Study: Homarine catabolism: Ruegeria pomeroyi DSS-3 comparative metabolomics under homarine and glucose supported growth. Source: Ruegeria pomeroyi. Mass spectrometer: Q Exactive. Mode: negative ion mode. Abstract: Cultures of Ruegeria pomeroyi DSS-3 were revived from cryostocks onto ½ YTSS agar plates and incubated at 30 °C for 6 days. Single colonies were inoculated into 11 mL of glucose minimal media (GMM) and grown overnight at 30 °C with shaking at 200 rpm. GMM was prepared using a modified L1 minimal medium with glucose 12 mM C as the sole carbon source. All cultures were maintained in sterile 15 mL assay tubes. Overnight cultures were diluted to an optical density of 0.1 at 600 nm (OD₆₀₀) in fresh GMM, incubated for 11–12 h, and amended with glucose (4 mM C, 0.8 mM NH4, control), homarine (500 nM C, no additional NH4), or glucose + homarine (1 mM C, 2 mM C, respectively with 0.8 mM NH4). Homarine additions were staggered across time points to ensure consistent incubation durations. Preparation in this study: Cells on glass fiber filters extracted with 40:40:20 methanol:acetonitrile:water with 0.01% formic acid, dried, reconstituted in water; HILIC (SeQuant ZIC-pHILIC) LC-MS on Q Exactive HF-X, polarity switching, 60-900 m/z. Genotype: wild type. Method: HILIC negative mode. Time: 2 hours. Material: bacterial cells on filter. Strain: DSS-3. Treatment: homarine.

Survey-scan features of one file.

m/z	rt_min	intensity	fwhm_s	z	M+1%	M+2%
111.0188	13.81	9.6e4	25	-	-	-
87.0188	13.81	8.1e4	21	-	-	-
84.0191	13.81	7.8e4	13	-	-	-
112.0141	13.81	7.5e4	10	-	-	-
113.0345	13.81	7.2e4	30	-	-	-
74.9926	13.81	5.8e4	11	-	-	-
69.0082	13.81	5.5e4	21	-	-	-
100.0028	13.81	5.4e4	13	-	-	-
138.0299	13.81	4.1e4	22	-	-	-
85.0395	13.81	3.8e4	9	-	-	-
128.0091	13.81	3.8e4	10	-	-	-
96.9836	13.83	9.2e4	17	-	-	-
293.1761	13.83	8.7e4	51	-	-	-
168.9627	13.83	5.8e4	11	-	-	-
236.9118	13.83	5.6e4	13	-	-	-
274.8968	13.83	4.5e4	9	-	-	-
192.9097	13.83	3.6e4	5	-	-	-
120.0556	13.84	3.0e5	14	-	-	-
130.0400	13.84	2.6e5	11	-	-	-
121.0509	13.84	2.3e5	34	-	-	-
118.0399	13.84	2.3e5	4	-	-	-
131.0353	13.84	2.3e5	22	-	-	-
136.0506	13.84	2.1e5	33	-	-	-
134.0350	13.84	1.6e5	38	-	-	-
90.0086	13.84	1.4e5	6	-	-	-
159.0668	13.84	1.3e5	38	-	-	-
158.9337	13.84	1.1e5	10	-	-	-
162.0665	13.84	1.1e5	30	-	-	-
177.0774	13.84	1.1e5	34	-	-	-
198.0779	13.84	9.5e4	14	-	-	-
144.0557	13.84	9.0e4	24	-	-	-
161.0458	13.84	7.2e4	24	-	-	-
172.0621	13.84	7.2e4	24	-	-	-
216.0886	13.84	7.0e4	19	-	-	-
119.0239	13.84	6.8e4	26	-	-	-
187.0618	13.84	6.7e4	19	-	-	-
116.0243	13.84	6.6e4	11	-	-	-
133.0591	13.84	6.2e4	8	-	-	-
150.0300	13.84	5.3e4	22	-	-	-
149.0082	13.86	1.7e5	8	-	-	-
238.8913	13.86	1.1e5	8	-	-	-
283.6374	13.86	4.5e4	131	-	-	-
336.8589	13.88	1.5e5	11	-	-	-
253.9144	13.88	7.9e4	4	-	-	-
358.8410	13.88	6.8e4	9	-	-	-
176.9329	13.89	1.5e5	11	-	-	-
348.9028	13.89	1.1e5	8	-	-	-
82.0286	13.91	3.0e5	24	-	-	-
122.0349	13.91	1.8e5	34	-	-	-
86.0235	13.91	1.7e5	41	-	-	-
107.0239	13.91	1.2e5	24	-	-	-
78.9578	13.91	7.4e4	15	-	-	-
271.9250	13.91	7.1e4	5	-	-	-
232.8831	13.91	7.0e4	12	-	-	-
96.0555	13.91	6.3e4	27	-	-	-
175.9362	13.92	1.3e5	6	-	-	-
156.9259	13.92	8.0e4	7	-	-	-
218.9048	13.92	7.8e4	11	-	-	-
146.0351	13.92	6.5e4	15	-	-	-
164.0457	13.92	6.2e4	14	-	-	-
456.8082	13.92	6.0e4	10	-	-	-
82.0479	13.92	3.7e4	20	-	-	-
171.0669	13.94	1.8e5	27	-	-	-
157.1225	13.94	1.5e5	68	-	-	-
147.0667	13.94	1.0e5	31	-	-	-
492.8795	13.94	7.7e4	10	-	-	-
171.1383	13.94	5.7e4	16	-	-	-
186.0779	13.96	1.2e5	12	-	-	-
121.0396	13.96	8.5e4	29	-	-	-
137.0346	13.96	7.6e4	25	-	-	-
112.0141	13.96	6.6e4	9	-	-	-
108.0385	13.96	6.2e4	8	-	-	-
117.0910	13.96	6.0e4	27	-	-	-
190.0728	13.96	5.9e4	11	-	-	-
648.9004	13.96	5.7e4	9	-	-	-
409.0012	13.97	1.5e5	12	-	-	-
528.9504	13.97	1.0e5	10	-	-	-
611.1444	14.01	2.8e5	13	1	28	-
65.9973	14.01	1.3e5	11	-	-	-
305.0688	14.01	1.1e5	8	-	-	-
100.0392	14.01	7.9e4	18	-	-	-
199.1698	14.01	7.7e4	13	-	-	-
142.9722	14.04	3.1e5	8	-	-	-
105.0446	14.04	2.3e5	18	-	-	-
214.0811	14.04	1.4e5	35	-	-	-
684.9709	14.04	8.0e4	9	-	-	-
238.9445	14.06	2.7e5	6	-	-	-
91.0209	14.06	1.7e5	24	-	-	-
97.9788	14.07	1.7e5	9	-	-	-
98.0235	14.07	1.6e5	49	-	-	-
96.9086	14.14	3.1e5	13	-	-	-
96.9413	14.14	3.1e5	15	-	-	-
215.0738	14.14	2.9e5	24	-	-	-
87.0439	14.14	1.5e5	18	-	-	-
96.7118	14.14	1.3e5	7	-	-	-
254.8942	14.16	4.2e5	17	-	-	-
226.8438	14.16	2.2e5	14	-	-	-
292.8951	14.17	4.0e5	10	-	-	-
115.0753	14.17	2.7e5	64	-	-	-
123.0553	14.17	2.3e5	17	-	-	-
74.0235	14.17	2.3e5	20	-	-	-
213.0734	14.17	2.2e5	10	-	-	-
330.8420	14.17	1.8e5	13	-	-	-
100.9590	14.17	1.6e5	11	-	-	-
97.2064	14.19	3.0e5	6	-	-	-
314.8771	14.19	2.9e5	12	-	-	-
93.0334	14.19	2.6e5	14	-	-	-
117.0182	14.19	2.3e5	12	-	-	-
184.0067	14.19	1.8e5	25	-	-	-
214.0800	14.19	1.6e5	65	-	-	-
112.9981	14.19	1.4e5	10	-	-	-
68.0130	14.20	4.3e5	9	-	-	-
136.0506	14.20	3.9e5	10	-	-	-
65.0133	14.20	3.5e5	11	-	-	-
98.0235	14.20	2.8e5	12	-	-	-
61.0360	14.20	1.8e5	8	-	-	-
236.8836	14.22	2.6e5	17	-	-	-
152.9167	14.22	2.0e5	14	-	-	-
92.0243	14.23	2.8e5	6	-	-	-
82.0286	14.23	2.8e5	42	-	-	-
107.0240	14.23	2.0e5	8	-	-	-
186.0779	14.23	1.9e5	7	-	-	-
205.1592	14.23	1.4e5	11	-	-	-
65.9973	14.25	2.6e5	8	-	-	-
86.0235	14.25	2.5e5	4	-	-	-
150.0665	14.25	2.5e5	6	-	-	-
120.0556	14.25	2.5e5	11	-	-	-
171.0669	14.25	2.0e5	10	-	-	-
61.0167	14.32	2.6e5	18	-	-	-
61.1153	14.32	1.6e5	8	-	-	-
154.9647	14.33	1.8e5	7	-	-	-
118.0399	14.33	1.8e5	14	-	-	-
256.2363	14.33	8.1e4	11	-	-	-
98.9656	14.33	8.0e4	11	-	-	-
61.0263	14.33	6.0e4	7	-	-	-
409.0010	14.35	1.4e5	7	-	-	-
176.9328	14.35	1.3e5	5	-	-	-
91.0208	14.37	1.4e5	82	-	-	-
175.9362	14.37	1.2e5	7	-	-	-
264.9427	14.37	1.1e5	4	-	-	-
116.0342	14.37	5.3e4	13	-	-	-
348.9027	14.39	9.3e4	6	-	-	-
129.0547	14.39	6.1e4	8	-	-	-
252.9147	14.40	3.8e5	5	-	-	-
336.8588	14.40	1.4e5	9	-	-	-
238.8912	14.40	1.1e5	11	-	-	-
166.9743	14.40	9.8e4	10	-	-	-
78.9578	14.42	1.3e5	17	-	-	-
111.0076	14.42	1.2e5	8	-	-	-
149.0083	14.42	8.2e4	10	-	-	-
160.0508	14.42	5.0e4	15	-	-	-
232.8831	14.43	6.1e4	10	-	-	-
72.0079	14.43	3.4e4	9	-	-	-
358.8409	14.45	5.3e4	16	-	-	-
68.9945	14.45	4.1e4	13	-	-	-
146.0450	14.47	5.2e4	9	-	-	-
61.0167	14.48	1.9e5	8	-	-	-
152.0344	14.48	3.7e4	15	-	-	-
314.8894	14.50	4.1e4	29	-	-	-
80.0105	14.52	5.1e4	15	-	-	-
133.0132	14.55	8.0e4	31	-	-	-
78.9657	14.55	5.6e4	93	-	-	-
69.0081	14.55	3.7e4	13	-	-	-
90.9701	14.57	3.2e5	19	-	-	-
61.0006	14.58	2.2e5	15	-	-	-
213.0736	14.58	1.2e5	16	-	-	-
155.9461	14.58	6.5e4	16	-	-	-
236.9116	14.58	6.0e4	31	-	-	-
119.0603	14.62	3.7e4	26	-	-	-
174.9540	14.64	1.4e5	159	-	-	-
189.0399	14.64	1.3e5	8	-	-	-
237.1243	14.64	8.8e4	40	-	-	-
98.9478	14.65	1.8e5	120	-	-	-
173.0084	14.65	1.2e5	9	-	-	-
67.0289	14.65	4.9e4	14	-	-	-
161.0824	14.65	3.7e4	10	-	-	-
140.0455	14.65	3.5e4	31	-	-	-
173.9567	14.67	2.0e5	156	-	-	-
172.0620	14.67	5.0e4	15	-	-	-
61.0367	14.67	4.6e4	10	-	-	-
108.0385	14.67	3.5e4	23	-	-	-
84.0191	14.67	3.4e4	7	-	-	-
192.9101	14.69	5.2e4	126	-	-	-
129.0182	14.69	4.9e4	15	-	-	-
137.0459	14.69	4.1e4	7	-	-	-
201.0775	14.69	3.7e4	10	-	-	-
98.9546	14.71	1.2e5	13	-	-	-
158.9337	14.71	1.2e5	68	-	-	-
293.1760	14.71	8.6e4	75	-	-	-
78.9177	14.71	3.9e4	12	-	-	-
90.9701	14.72	3.0e5	22	-	-	-
100.9449	14.74	7.2e4	45	-	-	-
134.0714	14.74	5.6e4	46	-	-	-
72.9919	14.74	4.5e4	9	-	-	-
174.9613	14.76	3.9e4	26	-	-	-
135.0554	14.77	3.7e4	26	-	-	-
150.0299	14.77	3.7e4	7	-	-	-
274.8969	14.79	5.4e4	36	-	-	-
138.0299	14.79	5.0e4	13	-	-	-
190.0728	14.79	4.8e4	28	-	-	-
165.0773	14.79	4.6e4	17	-	-	-
146.0350	14.79	4.2e4	11	-	-	-
161.0823	14.79	3.9e4	7	-	-	-
66.0085	14.81	1.1e5	26	-	-	-
152.0456	14.81	5.5e4	45	-	-	-
264.8989	14.81	4.5e4	22	-	-	-
202.0729	14.81	4.5e4	16	-	-	-
112.0141	14.83	5.0e4	63	-	-	-
221.1544	14.83	3.6e4	7	-	-	-
164.0821	14.83	3.6e4	13	-	-	-
175.0241	14.84	2.5e5	10	-	-	-
224.9060	14.84	6.6e4	43	-	-	-
127.0502	14.84	4.8e4	53	-	-	-
103.0388	14.84	3.7e4	33	-	-	-
61.0358	14.86	8.2e4	8	-	-	-
214.0811	14.88	9.7e4	9	-	-	-
67.0289	14.88	6.6e4	18	-	-	-
139.0503	14.89	3.5e4	17	-	-	-
105.9348	14.91	4.1e4	62	-	-	-
209.0087	14.93	4.5e4	12	-	-	-
138.0187	14.95	8.6e4	63	-	-	-
61.0263	14.96	5.3e4	46	-	-	-
82.0479	14.96	3.8e4	46	-	-	-
61.0168	14.98	1.8e5	13	-	-	-
238.8699	14.98	9.1e4	27	-	-	-
240.8706	15.00	1.3e5	25	-	-	-
191.0191	15.02	8.2e4	16	-	-	-
76.9868	15.02	5.6e4	10	-	-	-
161.0824	15.02	5.5e4	15	-	-	-
112.0392	15.02	4.0e4	17	-	-	-
123.0188	15.02	3.9e4	21	-	-	-
69.0082	15.02	3.8e4	13	-	-	-
61.0364	15.03	8.5e4	9	-	-	-
150.0299	15.03	3.9e4	20	-	-	-
242.8728	15.07	6.7e4	15	-	-	-
72.0079	15.07	4.2e4	24	-	-	-
133.0590	15.07	3.5e4	12	-	-	-
236.8702	15.10	5.5e4	30	-	-	-
234.8719	15.12	8.4e4	27	-	-	-
77.9684	15.12	8.1e4	67	-	-	-
98.9656	15.12	5.0e4	31	-	-	-
313.9312	15.12	3.9e4	57	-	-	-
239.8710	15.13	5.9e4	24	-	-	-
133.0396	15.13	5.5e4	5	-	-	-
108.0385	15.13	5.0e4	18	-	-	-
80.9156	15.13	4.3e4	40	-	-	-
216.0887	15.13	4.1e4	10	-	-	-
200.0937	15.13	3.7e4	8	-	-	-
89.0133	15.13	3.5e4	29	-	-	-
237.8710	15.15	9.3e4	30	-	-	-
157.0112	15.15	4.5e4	39	-	-	-
96.9762	15.16	2.3e5	5	-	-	-
61.0359	15.16	1.1e5	63	-	-	-
162.8925	15.16	5.3e4	29	-	-	-
160.8919	15.16	3.5e4	28	-	-	-
310.9022	15.20	5.6e4	32	-	-	-
61.0031	15.22	7.8e4	24	-	-	-
68.9945	15.23	5.6e4	17	-	-	-
135.0554	15.23	4.7e4	30	-	-	-
292.8918	15.23	4.2e4	45	-	-	-
96.9762	15.28	2.7e5	37	-	-	-
166.0535	15.28	1.4e5	202	-	-	-
160.0620	15.28	4.2e4	12	-	-	-
129.0546	15.28	3.5e4	59	-	-	-
61.0047	15.30	5.4e4	11	-	-	-
61.0006	15.31	2.4e5	41	-	-	-
61.1153	15.31	1.2e5	26	-	-	-
235.9534	15.31	6.4e4	86	-	-	-
61.0143	15.31	6.4e4	9	-	-	-
61.0366	15.31	4.0e4	10	-	-	-
227.2014	15.31	3.6e4	8	-	-	-
120.0556	15.35	2.6e5	44	-	-	-
130.0400	15.35	2.1e5	16	-	-	-
118.0399	15.35	1.9e5	16	-	-	-
133.0509	15.35	1.7e5	15	-	-	-
171.0669	15.35	1.6e5	12	-	-	-
146.0714	15.35	8.6e4	15	-	-	-
161.0459	15.35	7.9e4	14	-	-	-
172.0621	15.35	7.6e4	16	-	-	-
146.0351	15.35	6.7e4	62	-	-	-
164.0457	15.35	6.2e4	15	-	-	-
140.0455	15.35	5.0e4	11	-	-	-
201.0776	15.35	4.4e4	34	-	-	-
164.0821	15.35	4.3e4	13	-	-	-
84.0191	15.35	4.2e4	42	-	-	-
174.0778	15.35	3.9e4	5	-	-	-
115.0025	15.35	3.9e4	35	-	-	-
160.9485	15.35	3.6e4	7	-	-	-
191.0932	15.35	3.6e4	18	-	-	-
145.0510	15.36	3.6e5	10	-	-	-
92.0242	15.36	2.8e5	21	-	-	-
122.0349	15.36	2.2e5	11	-	-	-
121.0509	15.36	2.1e5	20	-	-	-
134.0350	15.36	2.0e5	19	-	-	-
65.9973	15.36	1.9e5	8	-	-	-
107.0239	15.36	1.8e5	12	-	-	-
95.0239	15.36	1.8e5	8	-	-	-
66.0085	15.36	1.5e5	14	-	-	-
159.0668	15.36	1.5e5	15	-	-	-
214.0803	15.36	1.5e5	63	-	-	-
108.0192	15.36	1.4e5	8	-	-	-
125.0346	15.36	1.3e5	13	-	-	-
111.0552	15.36	1.3e5	32	-	-	-
177.0773	15.36	1.0e5	8	-	-	-
175.0618	15.36	9.9e4	20	-	-	-
90.0086	15.36	9.8e4	6	-	-	-
114.0185	15.36	9.7e4	20	-	-	-
189.0775	15.36	9.0e4	16	-	-	-
93.0082	15.36	8.5e4	9	-	-	-
165.0773	15.36	7.1e4	13	-	-	-
187.0619	15.36	7.0e4	14	-	-	-
150.0299	15.36	6.5e4	4	-	-	-
190.0728	15.36	6.1e4	13	-	-	-
67.0289	15.36	6.1e4	27	-	-	-
69.0081	15.36	5.7e4	13	-	-	-
108.0555	15.36	5.6e4	19	-	-	-
94.0286	15.36	5.4e4	28	-	-	-
94.0034	15.36	4.6e4	12	-	-	-
120.0192	15.36	3.6e4	33	-	-	-
135.0302	15.36	3.5e4	21	-	-	-
221.1543	15.38	4.0e4	29	-	-	-
119.0604	15.40	3.7e4	12	-	-	-
72.0079	15.44	4.1e4	24	-	-	-
152.9167	15.46	4.2e4	17	-	-	-
194.9393	15.48	1.2e5	128	-	-	-
61.0270	15.48	4.0e4	7	-	-	-
61.0162	15.49	7.9e4	8	-	-	-
180.9574	15.49	4.1e4	24	-	-	-
61.1153	15.51	9.8e4	23	-	-	-
118.9258	15.52	3.9e4	43	-	-	-
292.8916	15.52	3.9e4	19	-	-	-
195.9053	15.54	7.5e4	110	-	-	-
294.9039	15.54	3.8e4	13	-	-	-
127.0503	15.54	3.7e4	4	-	-	-
123.9010	15.56	3.5e4	17	-	-	-
272.8834	15.59	8.8e4	56	-	-	-
183.0668	15.59	4.1e4	24	-	-	-
239.1399	15.61	3.9e4	20	-	-	-
61.0067	15.61	3.8e4	7	-	-	-
74.9926	15.62	7.6e4	41	-	-	-
160.0620	15.62	3.6e4	13	-	-	-
105.9348	15.62	3.4e4	21	-	-	-
138.0663	15.64	1.1e5	19	-	-	-
173.0824	15.64	6.9e4	17	-	-	-
135.0553	15.64	6.5e4	43	-	-	-
162.0777	15.64	4.4e4	8	-	-	-
258.9212	15.65	3.5e4	8	-	-	-
146.0240	15.67	3.5e4	13	-	-	-
96.9684	15.69	2.5e5	47	-	-	-
161.0824	15.69	4.5e4	28	-	-	-
100.0028	15.69	3.9e4	13	-	-	-
232.9244	15.70	1.9e5	149	-	-	-
117.9275	15.70	1.2e5	80	-	-	-
133.0397	15.72	7.4e4	24	-	-	-
164.0821	15.72	5.5e4	16	-	-	-
203.0933	15.72	5.1e4	10	-	-	-
134.9720	15.72	3.7e4	27	-	-	-
78.9578	15.73	8.6e4	122	-	-	-
202.0729	15.75	8.0e4	19	-	-	-
113.0345	15.75	7.1e4	16	-	-	-
139.0503	15.75	7.0e4	35	-	-	-
216.0886	15.75	6.7e4	8	-	-	-
173.0460	15.75	6.5e4	19	-	-	-
123.0189	15.75	5.3e4	27	-	-	-
108.0385	15.75	4.7e4	28	-	-	-
200.0937	15.75	4.0e4	13	-	-	-
107.0370	15.75	4.0e4	23	-	-	-
226.8399	15.75	3.7e4	10	-	-	-
126.0298	15.75	3.5e4	13	-	-	-
66.0085	15.78	1.4e5	8	-	-	-
84.0191	15.78	7.2e4	11	-	-	-
120.0192	15.78	5.1e4	55	-	-	-
61.0264	15.78	4.4e4	22	-	-	-
178.0615	15.78	4.3e4	24	-	-	-
82.0479	15.78	3.5e4	7	-	-	-
152.0343	15.78	3.5e4	12	-	-	-
114.9329	15.80	6.7e4	49	-	-	-
96.9762	15.83	2.4e5	4	-	-	-
174.9613	15.83	4.0e4	35	-	-	-
178.9333	15.83	3.9e4	29	-	-	-
80.9156	15.85	4.6e4	35	-	-	-
118.9409	15.86	1.8e5	54	-	-	-
234.9322	15.88	5.5e4	124	-	-	-
68.0130	15.90	3.1e5	10	-	-	-
244.9058	15.90	6.3e4	60	-	-	-
127.0502	15.90	5.6e4	39	-	-	-
221.1544	15.90	3.9e4	22	-	-	-
76.0028	15.91	4.0e4	7	-	-	-
328.8791	15.91	4.0e4	39	-	-	-
112.0392	15.91	3.9e4	93	-	-	-
116.0243	15.93	6.4e4	38	-	-	-
67.0289	15.93	5.2e4	44	-	-	-
99.9246	15.93	5.0e4	67	-	-	-
294.9038	15.93	4.0e4	27	-	-	-
68.9945	15.95	4.4e4	74	-	-	-
146.0238	15.96	3.5e4	7	-	-	-
129.0546	15.96	3.4e4	12	-	-	-
112.0141	15.98	4.1e4	59	-	-	-
123.9010	15.99	4.1e4	17	-	-	-
61.0165	16.01	1.8e5	8	-	-	-
